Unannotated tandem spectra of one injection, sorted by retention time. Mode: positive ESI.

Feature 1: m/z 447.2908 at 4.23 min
MAJOR, above 25% of base peak at m/z 447.2910.
MINOR, below 25% at m/z 153.0893, 159.1168, 169.1247, 177.0492, 225.1096, 267.1321, 284.1546, 411.2100, 445.2060.

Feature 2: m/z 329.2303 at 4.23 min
MAJOR, above 25% of base peak at m/z 329.2272.
MINOR, below 25% at m/z 105.0748, 109.0653, 155.1075, 173.1009, 193.1208, 209.0566, 273.1918, 311.1797, 311.2176.

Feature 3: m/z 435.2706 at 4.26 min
MAJOR, above 25% of base peak at m/z 433.2509, 435.2718.
MINOR, below 25% at m/z 123.1168, 291.1664, 335.1793, 377.2248, 401.2196, 417.2643, 433.1046, 433.2154.

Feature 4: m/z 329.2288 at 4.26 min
MAJOR, above 25% of base peak at m/z 293.2058, 329.2307.
MINOR, below 25% at m/z 153.0937, 185.0630, 208.1746, 301.1955, 309.1693, 309.2169, 319.0840, 327.2183.

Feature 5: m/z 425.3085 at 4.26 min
MAJOR, above 25% of base peak at m/z 107.0854, 114.0902, 125.0967, 128.1188, 153.0932, 175.1342, 233.1736, 274.1471, 423.2315, 425.3037.

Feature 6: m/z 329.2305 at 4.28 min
MAJOR, above 25% of base peak at m/z 327.2138, 329.2300.
MINOR, below 25% at m/z 125.0991, 137.1405, 149.0208, 231.1782, 262.1164, 268.1730, 293.2242, 295.1835.

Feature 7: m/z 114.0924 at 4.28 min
MAJOR, above 25% of base peak at m/z 114.0927.
MINOR, below 25% at m/z 97.0287.

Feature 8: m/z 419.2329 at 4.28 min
MAJOR, above 25% of base peak at m/z 93.0730, 201.1250, 213.1178, 227.1312, 245.1378, 383.2047, 400.1892, 401.2174, 417.2271, 417.2793.

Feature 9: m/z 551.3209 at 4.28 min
MAJOR, above 25% of base peak at m/z 143.1057, 187.1106, 307.1454, 319.1802, 323.1767, 495.2884, 549.2981, 549.3732, 551.3156.
MINOR, below 25% at m/z 183.1372.

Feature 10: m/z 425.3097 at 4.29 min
MAJOR, above 25% of base peak at m/z 99.0443, 107.0896, 123.0809, 171.0980, 185.1373, 202.1202, 349.1828, 410.2675, 423.2386, 425.3036.

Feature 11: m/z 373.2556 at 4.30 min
MAJOR, above 25% of base peak at m/z 373.2552.
MINOR, below 25% at m/z 97.1050, 108.0898, 113.0775, 127.1105, 135.0855, 212.0957, 255.1498, 333.0877, 371.2406.

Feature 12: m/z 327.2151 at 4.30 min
MAJOR, above 25% of base peak at m/z 159.1218, 171.1006, 184.1042, 293.2170, 295.1504, 299.0912, 309.2050, 327.2127.
MINOR, below 25% at m/z 211.1407, 291.0898.

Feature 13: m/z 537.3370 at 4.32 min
MAJOR, above 25% of base peak at m/z 535.3283, 537.3353.
MINOR, below 25% at m/z 154.0965, 249.1420, 258.2011, 312.6994, 336.1789, 374.7021, 413.1355, 474.2918.

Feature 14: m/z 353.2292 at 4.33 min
MAJOR, above 25% of base peak at m/z 353.2307.
MINOR, below 25% at m/z 97.1069, 125.0945, 133.0907, 175.1128, 203.1473, 249.1142, 323.9749, 345.2572, 351.2113.

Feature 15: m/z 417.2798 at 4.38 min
MAJOR, above 25% of base peak at m/z 417.2811.
MINOR, below 25% at m/z 93.0672, 132.0619, 159.0717, 213.1132, 235.1393, 327.1418, 362.2430, 382.2283, 401.2400.

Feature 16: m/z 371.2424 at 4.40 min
MAJOR, above 25% of base peak at m/z 371.2392.
MINOR, below 25% at m/z 83.0514, 106.0490, 121.0673, 143.1175, 172.1370, 181.1034, 201.0953, 215.1552, 369.2421.

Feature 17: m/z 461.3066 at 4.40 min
MAJOR, above 25% of base peak at m/z 461.3079.
MINOR, below 25% at m/z 127.0768, 192.1365, 193.1251, 194.1340, 213.1653, 229.1663, 268.1575, 426.2596, 444.2655.

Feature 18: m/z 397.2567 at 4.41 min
MAJOR, above 25% of base peak at m/z 395.2406, 397.2532.
MINOR, below 25% at m/z 141.0913, 155.1064, 227.1693, 235.1349, 239.1603, 312.1932, 377.2845, 395.2940.

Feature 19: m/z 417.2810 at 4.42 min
MAJOR, above 25% of base peak at m/z 415.2639, 417.2790.
MINOR, below 25% at m/z 95.0940, 117.0759, 215.1202, 359.2220, 361.2348, 369.1847, 376.1850, 399.2527.

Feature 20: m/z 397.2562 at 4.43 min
MAJOR, above 25% of base peak at m/z 175.0391, 193.1187, 245.1151, 327.0856, 397.2571.
MINOR, below 25% at m/z 127.1152, 179.1051, 195.1047, 249.1832, 395.2369.

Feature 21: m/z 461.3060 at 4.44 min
MAJOR, above 25% of base peak at m/z 461.3097.
MINOR, below 25% at m/z 110.0704, 128.0625, 183.1425, 217.1369, 251.1611, 444.2775, 459.1953, 459.2487, 459.2931.

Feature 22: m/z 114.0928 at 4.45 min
MAJOR, above 25% of base peak at m/z 114.0929.
MINOR, below 25% at m/z 82.5359, 96.0831.

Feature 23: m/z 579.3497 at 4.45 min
MAJOR, above 25% of base peak at m/z 577.3311, 579.3491.
MINOR, below 25% at m/z 101.0626, 131.0699, 151.1077, 153.0962, 289.8463, 415.4442, 471.9091, 562.3824.

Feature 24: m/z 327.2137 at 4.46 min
MAJOR, above 25% of base peak at m/z 113.0965, 213.9701, 214.1141, 285.2758, 308.2299, 310.1698, 327.2152.
MINOR, below 25% at m/z 151.1175, 291.1932, 293.1761.

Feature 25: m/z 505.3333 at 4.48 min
MAJOR, above 25% of base peak at m/z 503.3205, 505.3331.
MINOR, below 25% at m/z 121.1067, 125.0989, 160.1315, 161.0950, 193.1450, 207.1364, 247.1399, 383.0331.

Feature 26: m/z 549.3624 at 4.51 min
MAJOR, above 25% of base peak at m/z 547.3425, 549.3599.
MINOR, below 25% at m/z 97.0697, 104.1082, 114.0625, 184.0749, 245.1358, 365.2038, 433.2146, 511.3256.

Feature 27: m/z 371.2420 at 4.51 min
MAJOR, above 25% of base peak at m/z 189.0927, 371.2376.
MINOR, below 25% at m/z 97.0325, 104.0745, 109.1027, 121.1045, 128.0805, 183.1074, 337.2392, 369.2367.

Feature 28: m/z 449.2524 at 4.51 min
MAJOR, above 25% of base peak at m/z 227.1268, 447.2303, 449.2491.
MINOR, below 25% at m/z 99.0501, 129.0633, 137.1334, 189.1309, 211.1499, 246.0673, 431.2364.

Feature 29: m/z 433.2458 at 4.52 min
MAJOR, above 25% of base peak at m/z 125.0977, 171.1011, 227.1273, 245.1371, 397.2216, 415.2325, 416.2382.
MINOR, below 25% at m/z 189.1151, 228.1301, 431.2376.

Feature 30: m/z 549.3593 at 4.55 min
MAJOR, above 25% of base peak at m/z 547.3449, 549.3602.
MINOR, below 25% at m/z 95.0473, 125.1013, 184.0800, 209.1170, 347.2291, 383.1229, 456.2269, 547.2737.

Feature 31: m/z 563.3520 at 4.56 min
MAJOR, above 25% of base peak at m/z 561.3381, 563.3516.
MINOR, below 25% at m/z 95.0512, 181.1276, 223.1305, 351.2080, 353.2003, 443.7527, 525.3797, 560.3244.

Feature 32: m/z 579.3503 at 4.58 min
MAJOR, above 25% of base peak at m/z 465.2788, 577.3301, 579.3477.
MINOR, below 25% at m/z 109.0695, 111.0835, 185.1055, 335.2182, 363.2105, 461.2607, 463.2655.

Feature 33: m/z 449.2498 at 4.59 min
MAJOR, above 25% of base peak at m/z 133.0665, 191.1060, 209.1443, 297.1334, 429.1877, 433.2497, 447.2319, 447.2658, 449.2511.
MINOR, below 25% at m/z 282.1576.

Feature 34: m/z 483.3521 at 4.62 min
MAJOR, above 25% of base peak at m/z 117.0897, 133.0863, 133.0996, 175.1305, 183.1398, 233.1764, 465.3424, 481.2369, 481.3198, 483.3481.

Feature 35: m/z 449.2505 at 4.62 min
MAJOR, above 25% of base peak at m/z 133.0654, 147.1217, 149.1032, 195.0688, 307.1492, 351.2217, 429.1898, 447.2393, 447.2705, 449.2512.

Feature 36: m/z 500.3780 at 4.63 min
MAJOR, above 25% of base peak at m/z 117.0923, 149.0969, 175.1320, 191.1086, 233.1820, 327.1935, 450.2929, 465.3381, 483.3517, 500.3784.

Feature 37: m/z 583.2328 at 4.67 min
MAJOR, above 25% of base peak at m/z 135.0821, 393.2316, 463.1960, 523.2158, 583.2385.
MINOR, below 25% at m/z 187.1158, 334.6858, 569.3822, 580.3502, 581.3594.

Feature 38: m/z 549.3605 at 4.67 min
MAJOR, above 25% of base peak at m/z 547.3498, 549.3612.
MINOR, below 25% at m/z 93.0710, 165.0925, 184.0713, 247.1296, 249.1517, 289.1538, 546.3843, 547.2867.

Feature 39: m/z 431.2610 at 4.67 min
MAJOR, above 25% of base peak at m/z 429.2569, 431.2657.
MINOR, below 25% at m/z 121.1023, 182.0490, 184.1321, 227.1273, 228.1020, 377.2661, 395.2751, 415.2333.

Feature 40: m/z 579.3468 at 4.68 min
MAJOR, above 25% of base peak at m/z 159.1182, 577.3341, 579.3464.
MINOR, below 25% at m/z 335.1901, 393.2177, 435.2376, 463.1926, 463.2671, 523.2177, 577.2806.

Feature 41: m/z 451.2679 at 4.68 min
MAJOR, above 25% of base peak at m/z 99.0798, 123.0418, 191.1127, 272.1460, 281.1919, 351.2184, 417.2449, 435.2367, 449.2504, 451.2641.

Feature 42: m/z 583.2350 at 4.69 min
MAJOR, above 25% of base peak at m/z 583.2333.
MINOR, below 25% at m/z 129.0746, 201.1269, 279.1584, 353.1850, 404.1815, 463.1866, 523.2144, 580.3428, 581.3561.

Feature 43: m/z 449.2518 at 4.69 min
MAJOR, above 25% of base peak at m/z 191.1073, 193.1213, 351.2123, 447.2471, 447.2642, 447.2740, 449.2529.
MINOR, below 25% at m/z 113.0753, 188.0743, 281.1731.

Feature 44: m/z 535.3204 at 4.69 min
MAJOR, above 25% of base peak at m/z 533.3159, 535.3246.
MINOR, below 25% at m/z 168.1411, 231.1326, 259.1451, 417.2126, 457.2121, 476.2766, 517.3229, 519.3336.

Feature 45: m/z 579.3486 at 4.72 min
MAJOR, above 25% of base peak at m/z 219.1364, 298.1875, 577.3337, 579.3463.
MINOR, below 25% at m/z 121.0673, 168.0896, 379.2151, 439.2594, 441.2133, 519.2910.

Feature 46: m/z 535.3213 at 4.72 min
MAJOR, above 25% of base peak at m/z 532.3330, 533.3119, 535.3169.
MINOR, below 25% at m/z 127.1171, 190.0891, 243.1354, 335.1813, 361.1930, 397.2632, 419.2342.

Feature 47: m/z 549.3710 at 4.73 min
MAJOR, above 25% of base peak at m/z 547.2825, 547.3494, 549.3725.
MINOR, below 25% at m/z 193.1204, 250.1212, 251.1296, 262.1001, 263.1923, 279.1327, 533.3081.

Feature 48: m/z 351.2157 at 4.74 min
MAJOR, above 25% of base peak at m/z 111.0800, 164.1029, 351.2153.
MINOR, below 25% at m/z 109.0258, 114.0965, 184.0771, 185.0467, 201.1009, 224.1678, 329.1154.

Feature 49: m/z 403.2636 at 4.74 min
MAJOR, above 25% of base peak at m/z 403.2642.
MINOR, below 25% at m/z 95.0840, 97.0666, 118.0890, 181.1247, 218.1662, 258.1401, 262.1579, 341.1688, 345.0871.

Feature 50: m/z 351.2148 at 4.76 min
MAJOR, above 25% of base peak at m/z 313.1844, 349.1953, 351.2120.
MINOR, below 25% at m/z 123.0285, 151.0917, 165.0516, 166.0774, 293.1861, 295.1740, 305.2122.

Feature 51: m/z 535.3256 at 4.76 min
MAJOR, above 25% of base peak at m/z 533.3073.
MINOR, below 25% at m/z 103.0427, 165.0888, 267.1644, 285.1908, 351.2167, 391.2078, 433.2449, 458.2668, 519.2499.

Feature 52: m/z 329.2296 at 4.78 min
MAJOR, above 25% of base peak at m/z 329.2298.
MINOR, below 25% at m/z 111.1178, 159.1117, 186.1626, 211.1498, 240.2240, 277.2201, 293.2076, 294.2151, 311.2212.

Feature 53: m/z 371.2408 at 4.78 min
MAJOR, above 25% of base peak at m/z 371.2374.
MINOR, below 25% at m/z 124.0893, 127.0835, 156.1043, 172.0887, 199.1323, 229.1482, 298.6819, 352.2627, 369.2898.

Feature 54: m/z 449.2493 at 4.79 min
MAJOR, above 25% of base peak at m/z 133.0620, 180.0535, 233.1125, 267.1579, 349.1919, 374.2133, 431.2157, 447.2377, 447.2888, 449.2542.

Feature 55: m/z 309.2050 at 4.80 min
MAJOR, above 25% of base peak at m/z 91.0529, 97.0286, 123.1013, 149.0983, 163.0985, 172.1213, 238.1824, 271.1827, 291.1913, 309.2019.

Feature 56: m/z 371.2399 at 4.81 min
MAJOR, above 25% of base peak at m/z 371.2398.
MINOR, below 25% at m/z 81.0722, 91.0605, 161.0914, 164.0851, 167.1089, 171.1239, 208.1418, 236.1709, 337.2475.

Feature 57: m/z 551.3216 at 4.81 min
MAJOR, above 25% of base peak at m/z 307.1555, 335.1801, 549.3058, 549.3674, 551.3181.
MINOR, below 25% at m/z 93.0710, 143.1054, 187.1131, 517.3084, 548.3599.

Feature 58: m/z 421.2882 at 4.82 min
MAJOR, above 25% of base peak at m/z 419.2415, 419.2746, 421.2871.
MINOR, below 25% at m/z 139.0420, 211.0944, 233.1122, 259.1729, 295.1092, 387.2462, 403.2497.

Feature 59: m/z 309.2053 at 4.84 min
MAJOR, above 25% of base peak at m/z 105.0727, 135.0795, 149.0959, 151.0735, 177.0967, 191.1541, 257.1957, 273.1877, 275.1997, 291.1968.

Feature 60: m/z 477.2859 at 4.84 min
MAJOR, above 25% of base peak at m/z 143.0818, 144.0752, 149.0910, 161.1419, 249.1079, 294.1231, 314.2678, 316.2247, 475.2809, 477.2807.

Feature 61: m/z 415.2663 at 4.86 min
MAJOR, above 25% of base peak at m/z 227.1288, 229.1495, 245.1378, 269.1487, 313.2937, 379.2439, 398.2814, 399.2392, 413.2549, 415.2680.

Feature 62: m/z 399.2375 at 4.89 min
MAJOR, above 25% of base peak at m/z 97.1070, 109.1027, 197.1223, 213.1637, 227.1263, 293.1898, 321.2470, 367.2166, 397.2515, 399.2411.

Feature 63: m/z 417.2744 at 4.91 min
MAJOR, above 25% of base peak at m/z 133.0621, 149.1324, 210.1185, 211.1304, 227.1266, 229.1495, 245.1394, 313.1074, 319.1854, 399.2306.

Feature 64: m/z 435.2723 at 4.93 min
MAJOR, above 25% of base peak at m/z 139.0506, 433.2545, 435.2746.
MINOR, below 25% at m/z 225.1334, 275.2047, 279.2264, 291.1622, 340.6991, 362.2352, 432.2815.

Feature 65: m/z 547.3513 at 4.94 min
MAJOR, above 25% of base peak at m/z 545.3358, 547.3554.
MINOR, below 25% at m/z 118.0848, 225.2139, 229.9288, 233.1166, 240.1193, 367.2989, 489.4914, 545.2743.

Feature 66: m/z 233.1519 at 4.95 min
MAJOR, above 25% of base peak at m/z 94.0653, 123.0727, 130.0862, 136.1156, 175.1108, 176.0981, 199.0959, 200.1071, 216.1479, 233.1495.

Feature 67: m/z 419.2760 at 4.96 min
MAJOR, above 25% of base peak at m/z 362.2450, 417.2583, 419.2743.
MINOR, below 25% at m/z 192.0980, 223.0859, 303.1529, 305.1704, 358.2131, 361.2332, 403.2850.

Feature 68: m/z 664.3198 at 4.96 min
MAJOR, above 25% of base peak at m/z 131.0858, 183.1174, 227.1358, 287.1671, 324.1861, 365.1926, 369.1964, 581.3351, 661.3918, 664.3240.

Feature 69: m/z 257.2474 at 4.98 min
MAJOR, above 25% of base peak at m/z 85.1040, 89.0608, 113.0627, 162.9996, 191.1047, 195.1299, 208.0044, 212.2386, 241.1310, 245.0644.

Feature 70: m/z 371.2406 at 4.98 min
MAJOR, above 25% of base peak at m/z 371.2404.
MINOR, below 25% at m/z 95.0861, 123.1191, 171.1292, 188.1208, 194.1191, 241.0384, 256.1544, 343.6634, 353.2729.

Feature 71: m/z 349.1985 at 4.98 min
MAJOR, above 25% of base peak at m/z 347.1463, 349.1933.
MINOR, below 25% at m/z 95.0900, 97.0659, 135.0855, 149.1348, 221.1187, 306.1531, 320.6736, 333.2075.

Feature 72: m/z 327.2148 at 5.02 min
MAJOR, above 25% of base peak at m/z 99.0451, 111.0821, 168.1848, 211.1642, 237.1311, 263.1987, 267.2033, 286.2834, 293.1744, 293.2065.

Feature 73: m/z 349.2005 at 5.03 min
MAJOR, above 25% of base peak at m/z 113.1365, 115.0071, 143.0865, 151.1125, 167.0909, 225.1690, 346.1884, 347.1786, 347.2842, 349.1964.

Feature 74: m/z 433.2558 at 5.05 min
MAJOR, above 25% of base peak at m/z 433.2554.
MINOR, below 25% at m/z 87.0442, 132.0641, 133.0644, 217.0843, 247.1263, 385.3987, 418.2652, 431.2365, 431.2781.

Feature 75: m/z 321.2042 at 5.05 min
MAJOR, above 25% of base peak at m/z 174.0884, 321.2040.
MINOR, below 25% at m/z 122.0318, 137.0590, 143.0854, 165.1335, 171.1364, 259.2051, 301.6823, 319.1895.

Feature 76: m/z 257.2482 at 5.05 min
MAJOR, above 25% of base peak at m/z 143.0719, 195.1409, 210.1574, 225.1007, 257.2518.
MINOR, below 25% at m/z 84.9610, 95.0841, 159.1168, 173.1271, 241.2205.

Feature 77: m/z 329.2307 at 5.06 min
MAJOR, above 25% of base peak at m/z 329.2296.
MINOR, below 25% at m/z 93.0702, 107.0525, 152.1212, 161.1016, 165.1105, 228.1052, 235.1273, 295.1879, 311.2807.

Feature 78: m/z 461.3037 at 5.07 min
MAJOR, above 25% of base peak at m/z 280.2653, 443.2737, 461.3073.
MINOR, below 25% at m/z 128.0446, 223.1263, 262.2418, 281.2656, 306.2087, 351.2255, 459.2878.

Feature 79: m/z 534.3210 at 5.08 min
MAJOR, above 25% of base peak at m/z 184.0726, 531.3557, 534.3133.
MINOR, below 25% at m/z 111.0810, 125.0965, 272.2578, 367.2127, 373.2218, 391.2160, 518.3327.

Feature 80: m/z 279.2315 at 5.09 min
MAJOR, above 25% of base peak at m/z 111.0831, 111.1222, 139.1100, 175.1496, 177.0967, 187.1567, 193.1160, 261.1601, 263.2051, 263.2387.

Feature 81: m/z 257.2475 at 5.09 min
MAJOR, above 25% of base peak at m/z 89.0607, 95.0841, 113.0943, 115.0754, 202.1115, 221.1890, 239.1192, 239.1989, 247.1225, 257.2452.

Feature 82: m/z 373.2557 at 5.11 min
MAJOR, above 25% of base peak at m/z 373.2560.
MINOR, below 25% at m/z 123.0881, 139.0678, 181.1275, 251.1799, 259.1282, 293.2090, 323.1738, 365.7169, 371.2433.

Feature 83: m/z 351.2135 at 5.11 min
MAJOR, above 25% of base peak at m/z 351.2146.
MINOR, below 25% at m/z 85.1039, 97.1016, 177.1147, 233.1530, 333.2503, 333.2994, 333.3270, 342.1611, 349.2006.

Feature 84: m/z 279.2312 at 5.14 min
MAJOR, above 25% of base peak at m/z 111.1165, 119.0871, 151.0368, 171.1212, 188.1479, 227.1932, 229.0789, 233.2167, 261.2156, 273.1571.

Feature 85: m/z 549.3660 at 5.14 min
MAJOR, above 25% of base peak at m/z 547.3552, 549.3673.
MINOR, below 25% at m/z 123.0432, 143.1083, 191.1430, 237.1510, 319.1943, 363.2195, 433.2933, 547.2757.

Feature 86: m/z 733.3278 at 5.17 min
MAJOR, above 25% of base peak at m/z 169.1045, 195.1150, 253.1587, 262.1613, 313.1771, 373.1988, 374.2036, 613.2809, 614.2933, 648.5996.

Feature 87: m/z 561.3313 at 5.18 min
MAJOR, above 25% of base peak at m/z 171.1363, 213.1131, 227.1287, 387.2383, 401.2141, 543.3112, 559.3824, 561.3377.
MINOR, below 25% at m/z 171.1032, 373.2235.

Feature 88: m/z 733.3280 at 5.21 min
MAJOR, above 25% of base peak at m/z 95.0485, 105.0715, 135.0831, 187.1131, 227.1486, 253.1599, 333.2073, 373.1911, 553.2659, 613.2827.

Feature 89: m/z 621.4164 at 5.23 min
MAJOR, above 25% of base peak at m/z 621.4180.
MINOR, below 25% at m/z 126.1015, 183.1450, 275.1585, 335.2190, 347.1786, 441.3349, 561.3365, 618.3785, 619.3805.

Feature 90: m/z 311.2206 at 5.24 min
MAJOR, above 25% of base peak at m/z 95.0849, 109.0698, 119.0859, 155.1076, 213.1159, 275.1967, 276.2081, 291.1963, 293.2096, 295.2287.

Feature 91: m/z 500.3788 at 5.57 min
MAJOR, above 25% of base peak at m/z 135.1130, 155.1097, 186.1136, 221.1360, 439.3209, 483.3467, 484.3681, 485.3145, 498.2960, 500.3751.

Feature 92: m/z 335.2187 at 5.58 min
MAJOR, above 25% of base peak at m/z 335.2166.
MINOR, below 25% at m/z 113.1323, 135.1200, 151.1003, 202.1086, 232.1462, 259.1729, 274.2062, 327.1779, 333.1475.

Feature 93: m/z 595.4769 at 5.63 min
MAJOR, above 25% of base peak at m/z 145.1236, 593.3847.
MINOR, below 25% at m/z 99.0778, 109.0652, 146.1273, 289.2337, 448.4800, 592.3712, 593.3374, 595.4725.

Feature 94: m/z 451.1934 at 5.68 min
MAJOR, above 25% of base peak at m/z 135.1177, 201.1613, 222.9817, 351.1296, 369.1395, 395.2802, 405.1621, 412.3134, 426.1272, 427.1423.

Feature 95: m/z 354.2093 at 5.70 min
MAJOR, above 25% of base peak at m/z 91.0552, 313.1837, 331.1932.
MINOR, below 25% at m/z 119.0873, 133.1032, 159.0111, 199.0435, 314.1852, 315.1773, 332.1976.

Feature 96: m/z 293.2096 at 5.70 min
MAJOR, above 25% of base peak at m/z 293.2088.
MINOR, below 25% at m/z 84.0927, 91.0543, 93.0690, 111.1198, 128.0804, 155.1123, 179.1040, 274.1897, 275.1570.

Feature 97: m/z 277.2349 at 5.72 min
MAJOR, above 25% of base peak at m/z 89.0627, 109.0978, 133.1055, 149.1309, 151.0975, 159.1153, 163.1480, 203.1807, 261.2252, 277.2386.

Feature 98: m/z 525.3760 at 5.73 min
MAJOR, above 25% of base peak at m/z 111.0821, 127.1129, 143.1045, 151.1100, 159.1181, 199.1480, 285.2244, 361.2767, 505.3326, 509.3838.

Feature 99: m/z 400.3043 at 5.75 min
MAJOR, above 25% of base peak at m/z 400.3023.
MINOR, below 25% at m/z 108.0544, 114.0550, 146.1129, 147.1191, 171.1377, 173.1295, 181.1273, 383.2964, 384.2944.

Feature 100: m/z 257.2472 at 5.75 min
MAJOR, above 25% of base peak at m/z 142.1013, 187.1130, 257.2455.
MINOR, below 25% at m/z 91.0510, 105.0733, 141.0864, 173.1609, 211.2046, 239.1682, 239.2051.

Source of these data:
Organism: Homo sapiens
MS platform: maXis
Study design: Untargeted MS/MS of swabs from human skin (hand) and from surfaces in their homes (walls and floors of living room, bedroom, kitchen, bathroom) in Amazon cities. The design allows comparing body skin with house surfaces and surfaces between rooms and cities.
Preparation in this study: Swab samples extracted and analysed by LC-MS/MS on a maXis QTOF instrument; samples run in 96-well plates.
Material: skin of right hand
Study: Amazon skin and environmental samples
Accession: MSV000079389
